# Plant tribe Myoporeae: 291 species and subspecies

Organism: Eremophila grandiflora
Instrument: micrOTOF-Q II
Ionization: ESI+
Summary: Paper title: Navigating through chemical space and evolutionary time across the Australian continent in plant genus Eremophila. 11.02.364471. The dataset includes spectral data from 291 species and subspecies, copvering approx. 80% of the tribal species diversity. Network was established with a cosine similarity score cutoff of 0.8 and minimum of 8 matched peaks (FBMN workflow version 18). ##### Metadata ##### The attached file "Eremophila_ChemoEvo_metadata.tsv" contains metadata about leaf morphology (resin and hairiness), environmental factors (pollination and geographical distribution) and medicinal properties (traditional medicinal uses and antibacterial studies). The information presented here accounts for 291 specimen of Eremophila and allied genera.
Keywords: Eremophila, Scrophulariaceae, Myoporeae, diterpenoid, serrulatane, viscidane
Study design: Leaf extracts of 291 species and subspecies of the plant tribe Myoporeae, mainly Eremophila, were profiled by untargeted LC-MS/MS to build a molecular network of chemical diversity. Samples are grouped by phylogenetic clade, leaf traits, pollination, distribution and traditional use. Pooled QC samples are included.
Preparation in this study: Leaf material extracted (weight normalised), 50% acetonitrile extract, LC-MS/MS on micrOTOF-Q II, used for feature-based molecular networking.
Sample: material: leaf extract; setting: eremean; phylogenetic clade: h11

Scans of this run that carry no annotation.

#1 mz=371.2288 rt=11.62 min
| m/z | rel. int. |
|---|---|
| 123.116 | 999 |
| 107.086 | 837 |
| 151.113 | 530 |
| 169.123 | 229 |
| 124.122 | 184 |
| 109.105 | 142 |
| 133.102 | 130 |
| 108.090 | 107 |
| 275.201 | 105 |
| 113.059 | 95 |

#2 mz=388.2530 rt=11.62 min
| m/z | rel. int. |
|---|---|
| 123.116 | 999 |
| 169.123 | 628 |
| 151.112 | 247 |
| 107.086 | 234 |
| 275.201 | 143 |
| 127.112 | 137 |
| 124.120 | 108 |
| 257.198 | 85 |
| 109.104 | 74 |
| 170.124 | 69 |

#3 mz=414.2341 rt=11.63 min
| m/z | rel. int. |
|---|---|
| 113.095 | 999 |
| 211.134 | 480 |
| 193.124 | 369 |
| 95.086 | 305 |
| 175.109 | 209 |
| 329.178 | 117 |
| 149.131 | 94 |
| 107.084 | 85 |
| 135.079 | 77 |
| 333.207 | 69 |

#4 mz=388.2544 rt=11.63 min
| m/z | rel. int. |
|---|---|
| 123.116 | 999 |
| 169.121 | 776 |
| 107.086 | 485 |
| 151.111 | 314 |
| 257.189 | 129 |
| 170.126 | 117 |
| 109.100 | 112 |
| 124.123 | 93 |
| 303.186 | 90 |
| 93.068 | 89 |

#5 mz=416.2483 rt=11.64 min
| m/z | rel. int. |
|---|---|
| 211.131 | 999 |
| 193.121 | 809 |
| 113.097 | 634 |
| 149.131 | 270 |
| 95.084 | 268 |
| 93.070 | 209 |
| 175.108 | 188 |
| 212.136 | 162 |
| 135.079 | 158 |
| 194.123 | 145 |

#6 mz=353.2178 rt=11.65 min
| m/z | rel. int. |
|---|---|
| 133.100 | 999 |
| 107.086 | 411 |
| 151.111 | 399 |
| 119.085 | 393 |
| 299.201 | 303 |
| 123.117 | 266 |
| 175.144 | 251 |
| 135.115 | 234 |
| 147.115 | 227 |
| 121.101 | 226 |

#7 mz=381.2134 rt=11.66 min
| m/z | rel. int. |
|---|---|
| 133.101 | 999 |
| 93.070 | 624 |
| 137.059 | 546 |
| 285.184 | 520 |
| 107.085 | 519 |
| 165.054 | 483 |
| 121.100 | 470 |
| 267.176 | 456 |
| 313.175 | 453 |
| 239.182 | 426 |

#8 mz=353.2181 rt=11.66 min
| m/z | rel. int. |
|---|---|
| 133.100 | 999 |
| 151.110 | 370 |
| 107.085 | 306 |
| 299.198 | 275 |
| 123.115 | 263 |
| 175.144 | 236 |
| 147.116 | 217 |
| 93.071 | 208 |
| 121.100 | 196 |
| 119.084 | 180 |

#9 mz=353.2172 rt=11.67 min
| m/z | rel. int. |
|---|---|
| 133.101 | 999 |
| 151.110 | 480 |
| 107.085 | 399 |
| 299.198 | 376 |
| 123.116 | 309 |
| 119.085 | 282 |
| 147.116 | 274 |
| 121.102 | 247 |
| 109.099 | 227 |
| 175.150 | 222 |

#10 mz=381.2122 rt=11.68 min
| m/z | rel. int. |
|---|---|
| 133.101 | 999 |
| 137.059 | 699 |
| 93.069 | 500 |
| 121.103 | 490 |
| 285.184 | 475 |
| 119.085 | 368 |
| 171.116 | 341 |
| 267.174 | 333 |
| 107.087 | 328 |
| 239.179 | 320 |

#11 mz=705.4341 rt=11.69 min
| m/z | rel. int. |
|---|---|
| 335.221 | 999 |
| 353.232 | 567 |
| 317.210 | 212 |
| 336.226 | 172 |
| 354.240 | 160 |
| 299.201 | 73 |
| 318.215 | 56 |
| 289.212 | 52 |

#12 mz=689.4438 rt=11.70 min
| m/z | rel. int. |
|---|---|
| 337.236 | 999 |
| 338.240 | 242 |
| 319.224 | 227 |
| 335.217 | 207 |
| 353.229 | 146 |
| 301.217 | 132 |
| 320.229 | 67 |
| 317.208 | 55 |
| 336.227 | 42 |
| 339.245 | 32 |

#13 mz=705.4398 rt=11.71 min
| m/z | rel. int. |
|---|---|
| 335.219 | 999 |
| 353.230 | 684 |
| 317.208 | 262 |
| 354.233 | 226 |
| 336.233 | 168 |
| 337.231 | 76 |
| 299.195 | 76 |
| 289.219 | 41 |
| 318.203 | 39 |
| 355.231 | 34 |

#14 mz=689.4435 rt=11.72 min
| m/z | rel. int. |
|---|---|
| 337.236 | 999 |
| 319.225 | 286 |
| 338.240 | 209 |
| 335.218 | 152 |
| 301.216 | 111 |
| 353.229 | 110 |
| 320.235 | 78 |
| 339.241 | 48 |
| 317.207 | 47 |
| 336.229 | 45 |

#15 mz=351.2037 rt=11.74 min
| m/z | rel. int. |
|---|---|
| 133.100 | 999 |
| 151.113 | 359 |
| 107.086 | 320 |
| 121.100 | 314 |
| 119.086 | 279 |
| 161.130 | 266 |
| 109.099 | 264 |
| 123.117 | 247 |
| 299.203 | 243 |
| 175.147 | 223 |

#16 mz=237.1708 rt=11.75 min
| m/z | rel. int. |
|---|---|
| 161.133 | 999 |
| 119.084 | 968 |
| 105.069 | 911 |
| 107.085 | 767 |
| 93.071 | 676 |
| 95.085 | 576 |
| 121.100 | 506 |
| 133.101 | 422 |
| 81.071 | 411 |
| 135.115 | 388 |

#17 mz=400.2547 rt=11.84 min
| m/z | rel. int. |
|---|---|
| 93.070 | 999 |
| 149.134 | 864 |
| 177.128 | 784 |
| 107.087 | 505 |
| 287.198 | 461 |
| 195.138 | 460 |
| 123.114 | 408 |
| 121.102 | 389 |
| 137.096 | 284 |
| 315.200 | 254 |

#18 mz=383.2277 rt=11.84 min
| m/z | rel. int. |
|---|---|
| 93.071 | 999 |
| 167.069 | 739 |
| 121.100 | 495 |
| 107.085 | 494 |
| 149.133 | 420 |
| 109.099 | 394 |
| 95.086 | 288 |
| 133.099 | 273 |
| 147.116 | 270 |
| 177.125 | 239 |

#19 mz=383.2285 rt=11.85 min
| m/z | rel. int. |
|---|---|
| 93.070 | 999 |
| 107.087 | 604 |
| 177.123 | 499 |
| 121.102 | 493 |
| 167.070 | 449 |
| 149.133 | 422 |
| 109.102 | 290 |
| 123.118 | 224 |
| 287.198 | 205 |
| 95.086 | 201 |

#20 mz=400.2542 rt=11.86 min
| m/z | rel. int. |
|---|---|
| 93.070 | 999 |
| 177.127 | 595 |
| 149.134 | 570 |
| 107.085 | 445 |
| 195.138 | 369 |
| 121.100 | 353 |
| 287.201 | 318 |
| 137.096 | 195 |
| 159.118 | 183 |
| 123.115 | 165 |

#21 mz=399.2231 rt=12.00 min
| m/z | rel. int. |
|---|---|
| 113.094 | 999 |
| 93.070 | 793 |
| 95.084 | 485 |
| 137.097 | 275 |
| 123.116 | 252 |
| 107.087 | 244 |
| 195.139 | 242 |
| 149.133 | 183 |
| 161.099 | 176 |
| 109.100 | 155 |

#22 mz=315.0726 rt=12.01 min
| m/z | rel. int. |
|---|---|
| 300.062 | 999 |
| 301.074 | 107 |
| 240.947 | 49 |
| 171.137 | 38 |

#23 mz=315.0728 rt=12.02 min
| m/z | rel. int. |
|---|---|
| 300.064 | 999 |
| 301.065 | 320 |
| 168.003 | 91 |
| 135.076 | 37 |
| 169.004 | 36 |
| 187.101 | 32 |

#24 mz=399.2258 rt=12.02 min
| m/z | rel. int. |
|---|---|
| 113.096 | 999 |
| 95.085 | 478 |
| 93.070 | 281 |
| 149.131 | 269 |
| 107.086 | 236 |
| 331.192 | 172 |
| 133.098 | 164 |
| 121.103 | 159 |
| 123.117 | 131 |
| 137.098 | 127 |

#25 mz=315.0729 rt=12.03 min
| m/z | rel. int. |
|---|---|
| 300.062 | 999 |
| 301.066 | 161 |
| 168.002 | 67 |

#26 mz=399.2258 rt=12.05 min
| m/z | rel. int. |
|---|---|
| 113.095 | 999 |
| 149.132 | 536 |
| 107.086 | 338 |
| 133.100 | 328 |
| 95.086 | 314 |
| 93.069 | 301 |
| 137.059 | 235 |
| 363.219 | 226 |
| 331.194 | 213 |
| 183.066 | 196 |

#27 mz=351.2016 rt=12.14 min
| m/z | rel. int. |
|---|---|
| 315.193 | 999 |
| 121.102 | 647 |
| 316.194 | 395 |
| 149.096 | 316 |
| 107.088 | 288 |
| 133.102 | 272 |
| 319.222 | 266 |
| 147.115 | 261 |
| 271.201 | 251 |
| 301.212 | 246 |

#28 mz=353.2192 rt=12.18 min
| m/z | rel. int. |
|---|---|
| 133.100 | 999 |
| 107.086 | 371 |
| 151.111 | 363 |
| 299.202 | 343 |
| 119.086 | 302 |
| 109.101 | 282 |
| 147.117 | 279 |
| 123.116 | 259 |
| 121.101 | 258 |
| 81.068 | 256 |

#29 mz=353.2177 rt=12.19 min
| m/z | rel. int. |
|---|---|
| 133.101 | 999 |
| 151.113 | 458 |
| 299.201 | 420 |
| 107.086 | 391 |
| 147.117 | 365 |
| 123.118 | 338 |
| 119.086 | 306 |
| 105.069 | 299 |
| 121.101 | 295 |
| 317.207 | 260 |

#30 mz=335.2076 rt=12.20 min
| m/z | rel. int. |
|---|---|
| 133.101 | 999 |
| 119.086 | 499 |
| 123.117 | 490 |
| 121.102 | 482 |
| 151.112 | 463 |
| 107.084 | 420 |
| 81.069 | 401 |
| 175.146 | 401 |
| 93.069 | 370 |
| 109.098 | 369 |
